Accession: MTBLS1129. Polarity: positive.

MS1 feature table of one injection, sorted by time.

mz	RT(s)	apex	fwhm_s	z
293.076	107	2.3e3	3	-
920.273	108	5.1e3	3	2
920.773	108	4.0e3	3	1
239.966	109	5.1e3	3	-
325.921	109	2.8e3	3	-
218.974	109	2.6e3	11	-
259.974	109	2.3e3	7	-
257.979	111	1.4e4	7	-
241.995	111	2.9e3	3	-
307.906	111	2.3e3	11	-
167.551	111	2.0e3	6	-
271.916	111	3.1e3	6	-
192.064	111	3.0e3	3	-
186.037	111	2.2e3	3	-
268.103	112	3.8e3	6	-
301.076	112	2.3e3	16	-
216.083	112	2.2e3	2	-
250.077	112	2.1e3	2	-
244.213	112	2.0e3	3	-
327.057	112	2.6e3	2	2
355.036	112	2.4e3	2	-
136.061	113	7.8e3	8	-
152.056	113	4.0e3	8	-
542.066	113	2.2e3	2	-
282.903	113	3.0e3	3	-
346.033	113	2.2e3	3	2
279.907	113	2.1e3	3	-
252.110	113	3.4e3	8	1
185.560	113	3.0e3	26	-
241.999	113	2.7e3	2	-
274.090	113	2.3e3	6	-
254.161	114	5.2e3	2	-
333.991	115	7.0e3	3	-
246.206	115	4.0e3	2	1
302.000	115	2.9e3	2	-
351.998	115	2.8e3	3	-
272.021	115	2.8e3	2	-
119.071	115	2.3e3	2	-
95.049	115	9.2e3	3	1
149.060	115	6.2e3	2	1
